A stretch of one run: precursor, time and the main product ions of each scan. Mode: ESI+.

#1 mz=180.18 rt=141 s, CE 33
71.88 4
119.95 100
120.97 4
131.96 8
132.98 30
134.04 31
135.01 7
148.01 4
160.96 4
162.00 6
163.01 68

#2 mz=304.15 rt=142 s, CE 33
199.10 19
285.25 3
286.78 100

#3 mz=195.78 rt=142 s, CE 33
163.02 16
163.96 100
177.11 6
178.10 4
181.83 4

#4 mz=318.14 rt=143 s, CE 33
121.04 4
179.13 5
180.09 6
187.06 15
205.01 76
229.03 32
247.03 59
265.13 100
282.93 5
300.94 74

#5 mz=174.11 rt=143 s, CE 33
57.85 3
61.79 3
71.87 7
99.96 26
113.98 18
117.96 78
119.12 4
127.04 6
128.16 8
130.10 5
132.11 5
140.82 6
145.08 3
154.98 7
156.05 40
157.02 16
174.14 100

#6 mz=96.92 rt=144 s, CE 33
68.95 1
96.96 100

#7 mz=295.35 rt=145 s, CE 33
123.08 4
164.00 7
166.03 7
193.30 22
223.59 100
232.41 5
233.07 4
250.20 16
250.90 18
277.23 3

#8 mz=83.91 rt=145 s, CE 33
83.00 3
83.88 100

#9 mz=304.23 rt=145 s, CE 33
199.07 15
286.74 100

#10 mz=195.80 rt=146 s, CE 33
163.02 11
163.92 100
177.02 5
178.01 5
181.71 5

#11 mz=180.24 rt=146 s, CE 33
132.06 12
133.00 70
133.97 80
135.04 18
148.05 5
151.00 4
152.01 4
161.04 7
162.06 14
163.06 100

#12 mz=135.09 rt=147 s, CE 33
88.90 100
106.97 4
117.02 4
135.03 31

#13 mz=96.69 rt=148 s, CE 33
95.88 67
96.83 100

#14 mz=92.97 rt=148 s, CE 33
60.88 24
74.96 8
92.94 100

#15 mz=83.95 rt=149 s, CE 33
83.15 5
83.94 100

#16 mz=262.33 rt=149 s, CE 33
244.25 100
245.28 14

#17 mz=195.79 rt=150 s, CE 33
163.13 19
163.95 100
177.13 6
178.08 7
179.06 3
181.62 7

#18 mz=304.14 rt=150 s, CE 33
199.18 26
225.12 7
285.42 6
286.34 28
286.99 100

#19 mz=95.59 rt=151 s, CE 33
67.07 1
95.78 100

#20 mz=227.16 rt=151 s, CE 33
113.91 100

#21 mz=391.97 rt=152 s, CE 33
148.94 100
150.05 8
166.88 27
259.91 3
260.62 8
279.04 34
373.37 3
374.32 3

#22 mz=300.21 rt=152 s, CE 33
283.19 100

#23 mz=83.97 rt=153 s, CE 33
82.79 3
83.79 100

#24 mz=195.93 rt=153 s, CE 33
163.02 14
163.82 100
177.08 4
178.08 5
179.06 4
181.67 6

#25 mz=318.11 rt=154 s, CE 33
121.00 3
138.96 100
180.06 6
299.54 3
300.15 6
300.84 38

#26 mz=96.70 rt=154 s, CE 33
69.03 1
96.81 100

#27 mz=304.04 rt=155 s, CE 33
199.18 21
286.17 22
287.03 100

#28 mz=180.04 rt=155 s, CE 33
131.87 12
132.96 43
133.98 37
134.97 5
146.99 3
147.90 5
150.99 6
160.93 7
162.18 14
163.07 100

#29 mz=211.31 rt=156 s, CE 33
71.94 26
117.90 66
118.99 6
119.99 100
120.99 8
152.46 6
165.13 4
175.12 3
178.02 12
178.93 7
188.13 4
192.14 10
193.14 40
194.06 6
202.34 10

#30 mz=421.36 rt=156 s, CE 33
287.26 22
304.26 31
305.25 6
322.23 100
323.38 17
386.37 8
387.44 3
404.31 10

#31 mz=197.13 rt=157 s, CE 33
151.14 6
163.98 4
178.24 6
179.03 100

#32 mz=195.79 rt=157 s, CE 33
149.10 5
150.09 9
154.06 3
163.03 40
163.94 99
167.18 4
168.27 6
177.22 29
178.11 100
179.11 8
181.80 4

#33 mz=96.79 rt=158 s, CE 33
78.93 1
96.94 100

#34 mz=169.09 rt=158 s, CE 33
150.33 8
151.01 100

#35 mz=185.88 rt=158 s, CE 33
109.99 100
111.02 7
139.04 5
156.97 8
166.99 51
167.95 14
168.97 8

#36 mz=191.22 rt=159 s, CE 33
105.05 8
106.89 4
117.26 5
119.01 4
129.54 4
159.23 7
161.00 25
162.17 3
163.05 6
172.14 15
173.00 100
174.08 27

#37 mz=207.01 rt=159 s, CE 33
106.98 5
121.95 8
122.85 6
130.08 25
132.97 9
135.93 6
136.95 3
147.19 3
149.13 11
150.04 11
160.93 17
163.95 7
165.22 3
170.09 8
171.18 18
172.12 6
173.96 38
175.08 11
176.07 5
177.19 4
178.17 8
179.09 7
180.32 5
185.92 4
188.24 82
189.19 100
190.17 18
191.31 4
192.04 6
192.82 4
198.26 24

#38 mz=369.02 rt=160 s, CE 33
109.98 5
185.04 100

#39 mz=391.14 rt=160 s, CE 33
206.23 4
207.11 100

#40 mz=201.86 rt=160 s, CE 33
68.85 5
83.91 4
102.14 14
110.88 4
112.79 9
118.86 6
128.14 5
131.19 4
131.99 5
138.85 6
140.85 8
142.09 5
144.97 40
146.21 12
146.90 8
154.51 7
155.16 6
156.04 32
157.00 5
159.16 31
160.08 4
161.12 11
165.09 6
166.90 12
169.12 5
170.10 12
171.23 5
172.19 5
173.10 25
174.19 18
175.14 11
182.47 16
183.31 58
184.19 100
185.12 70
202.09 17

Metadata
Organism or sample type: Nicotiana tabacum
Material: leaf
Method: LC-MS positive ion mode, Thermo LTQ
Strain: White Burley
Dataset: M-CMV infected Nicotiana tabacum
